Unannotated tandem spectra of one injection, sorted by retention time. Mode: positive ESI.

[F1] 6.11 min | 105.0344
105.0345	999
105.0780	161

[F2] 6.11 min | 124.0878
124.0855	999
123.0456	361
124.0353	181
124.0538	75

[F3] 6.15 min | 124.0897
124.0869	999
124.0182	145
123.0902	136
123.9640	33

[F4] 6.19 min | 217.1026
197.0154	999
215.0191	867
105.0327	582
151.9342	538
161.9871	439
138.0997	220

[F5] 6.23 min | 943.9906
943.9837	999
337.1035	122
858.6066	119
353.1934	117
313.2764	107
594.3272	104
573.0134	97
451.9106	94
629.1269	94
398.0622	92

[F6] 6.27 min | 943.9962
943.9999	999
217.0525	165
322.1264	163
630.9471	153
781.2787	138
336.1329	133
274.9472	125
446.2887	115
329.2316	110
436.9959	88

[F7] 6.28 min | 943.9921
944.0007	999
628.0732	113
879.0215	111
261.1042	96
549.0543	95
301.8593	88
193.1288	86
277.1649	86
453.1656	84
299.2019	83

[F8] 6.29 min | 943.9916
943.9912	999
284.2709	303
417.1440	294
337.0770	277
638.3547	242
376.1149	229
421.2437	221
270.1522	203
334.8916	190
367.2554	190

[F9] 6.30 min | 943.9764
943.9901	999
219.1162	249
243.1358	202
473.2767	187
507.0935	187
511.2174	187
370.2162	183
567.1840	179
532.2896	167
651.1013	148

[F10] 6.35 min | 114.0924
114.0934	999
84.1854	88

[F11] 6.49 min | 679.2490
365.1339	999
337.1025	463
366.1413	246
338.1085	93

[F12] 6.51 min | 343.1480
163.0771	999
105.0376	176
164.0800	115
163.0252	59
341.2562	58

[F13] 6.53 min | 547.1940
337.1040	999
338.1078	156
233.0783	145
337.0397	48

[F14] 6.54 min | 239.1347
163.0796	999
105.0374	285
164.0776	239
215.0052	206
212.9839	182
163.0536	116
233.0737	107

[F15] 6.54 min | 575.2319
337.1081	999
365.1402	742
338.1086	331
261.1100	267
337.0758	230
366.1415	180
366.1287	168
262.1236	133
365.0584	73
297.2377	67

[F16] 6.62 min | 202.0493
202.0461	999
101.0432	133
178.9811	106
183.1298	40

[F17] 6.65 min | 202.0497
202.0459	999
162.0396	123
143.9512	82
150.1692	34

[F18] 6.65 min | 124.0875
124.0868	999
124.0119	199
124.0437	163
123.0966	93

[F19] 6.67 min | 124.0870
124.0883	999
106.0592	77

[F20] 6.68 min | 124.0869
124.0848	999
97.0670	156

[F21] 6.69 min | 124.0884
124.0869	999
116.9691	270

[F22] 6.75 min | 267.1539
251.1280	999
197.0083	571
155.1073	454
249.1292	246

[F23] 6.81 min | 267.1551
267.1556	999
249.1433	264
127.1149	236
166.0893	222
251.1617	157
153.1689	116
198.8375	92
172.8842	51

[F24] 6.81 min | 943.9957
943.9839	999
337.1040	237
395.2222	164
561.2448	141
644.3798	134
169.1025	124
627.1504	121
475.1147	111
517.3146	106
562.2805	98

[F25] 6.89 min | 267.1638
256.1836	999
95.0856	673
234.1186	534
95.0673	514
116.0718	435
192.1127	425
207.0985	247
84.8994	109

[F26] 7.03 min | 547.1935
337.1058	999
338.1048	268
233.0779	198
337.0504	195
338.0512	68
339.1176	65
338.0172	60
336.9996	42

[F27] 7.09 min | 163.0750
163.0750	999
105.0287	131

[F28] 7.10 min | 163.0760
163.0771	999
105.0311	124

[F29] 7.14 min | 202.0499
202.0476	999
177.1281	102

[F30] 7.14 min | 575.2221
337.1044	999
365.1286	514
261.1135	378
366.1359	290
338.1048	219
233.0875	129
355.1016	67
262.1114	66
336.8953	58
263.1033	56

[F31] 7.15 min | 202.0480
202.0488	999
188.0768	104
144.1420	90
165.1621	55

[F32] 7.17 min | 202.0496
202.0497	999
181.0030	115
185.1258	70

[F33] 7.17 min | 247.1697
124.0884	999
206.1411	411
148.0980	204
125.0960	200
189.1039	174
93.0371	40

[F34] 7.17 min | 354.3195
331.2806	999
332.2985	745
331.3153	710
245.2372	701
332.3197	613
313.3823	596
233.0837	543
337.2170	526
231.1442	508
352.1907	491

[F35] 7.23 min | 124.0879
124.0852	999
106.0733	56

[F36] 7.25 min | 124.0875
124.0881	999
123.0846	265
124.0653	72

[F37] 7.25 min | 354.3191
354.3193	999
331.3054	353
177.1323	231
349.3103	213
332.3273	172
337.0794	158
352.1125	137
350.3121	134
335.2315	126
265.0135	120

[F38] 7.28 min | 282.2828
247.2384	999
265.2463	738
181.2014	666
183.1686	603
197.1555	594
178.1603	576
163.1535	495
153.1198	477
97.0694	441
198.1657	441

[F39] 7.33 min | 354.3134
331.3003	999
313.2769	226
147.0696	215
332.3123	193
117.0771	160
269.1948	151
314.2791	146
111.1197	135
332.2726	124
173.1317	116

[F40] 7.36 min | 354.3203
331.3044	999
354.3247	791
332.3119	373
230.1310	178
148.0854	175
350.3002	159
97.1019	149
127.1276	135
349.2954	124
297.1288	122

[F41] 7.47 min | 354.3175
354.3203	999
331.2941	614
240.0661	452
314.2956	419
332.3045	419
99.0316	374
117.0708	346
296.2804	340
327.2214	312
98.9817	307

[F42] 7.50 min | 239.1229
163.0732	999
98.9839	259
239.1190	206
165.0770	161

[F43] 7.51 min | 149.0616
149.0629	999
105.0303	140

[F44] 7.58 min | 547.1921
337.1019	999
338.1109	223
233.0751	189
337.0391	98

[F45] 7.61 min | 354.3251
331.2898	999
332.3007	640
147.0867	461
99.0558	437
352.1243	389
230.1099	335
222.0581	323
351.3380	275
223.0353	233
257.2379	227

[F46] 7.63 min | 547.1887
337.1021	999
338.1007	204
337.0613	197
233.0790	127
234.0801	67

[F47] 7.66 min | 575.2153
337.1087	999
365.1356	795
261.1055	509
233.0757	338
262.1051	166
339.1235	128
337.0321	120
243.0393	94
338.1184	87
366.1226	86

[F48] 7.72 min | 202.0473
202.0499	999
161.1095	247
183.1409	142

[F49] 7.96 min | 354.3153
331.3068	999
354.3102	900
233.0760	281
113.0787	272
119.0490	268
333.2901	235
332.3192	231
352.1836	219
170.0679	210
216.9908	190

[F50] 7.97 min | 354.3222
331.3021	999
354.3199	866
332.3056	365
331.2574	358
313.2956	332
349.3105	324
97.1010	262
339.3009	214
211.0557	195
117.0769	184

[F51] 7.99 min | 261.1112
261.1126	999
243.0936	28
217.0222	26

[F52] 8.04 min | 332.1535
149.0617	999
218.0821	260
150.0652	154
314.9973	118
240.2318	106
315.1453	83
330.3430	61

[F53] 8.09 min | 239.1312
163.0766	999
179.0899	276
105.0334	252
167.1769	235
83.0777	223
203.0778	215
200.0874	203
109.1040	195
148.9722	175
117.0945	171

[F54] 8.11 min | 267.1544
267.1520	999
169.1650	267
180.1427	203
149.1346	188
249.1401	146
265.2458	90

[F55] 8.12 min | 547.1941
337.1033	999
233.0793	266
338.1132	160
339.1091	107
337.0252	87
337.0434	84
338.0473	50
300.0573	48

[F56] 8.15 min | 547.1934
337.1054	999
233.0796	155
338.0843	106
337.0458	100
339.1082	96
387.3858	84
338.1149	80
337.1909	56
545.3766	47
249.1513	46

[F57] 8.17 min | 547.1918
337.1047	999
233.0730	176
338.1068	121
488.9838	59
175.0156	57
336.8863	52
338.0295	49
124.0370	47
331.0000	47
339.0984	47

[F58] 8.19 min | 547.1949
337.1034	999
338.1063	392
337.0605	253
337.0182	178
233.0782	114
305.1309	75
231.0620	63
237.0832	60
545.3643	57
529.3705	48

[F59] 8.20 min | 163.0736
163.0726	999
105.0269	234

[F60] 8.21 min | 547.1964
337.1042	999
233.0811	190
338.0781	134
338.1028	88
324.9641	50
233.0458	47
395.2413	47

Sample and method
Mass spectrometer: maXis
Study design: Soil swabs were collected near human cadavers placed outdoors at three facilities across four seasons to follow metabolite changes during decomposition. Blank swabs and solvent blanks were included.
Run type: blank
Method: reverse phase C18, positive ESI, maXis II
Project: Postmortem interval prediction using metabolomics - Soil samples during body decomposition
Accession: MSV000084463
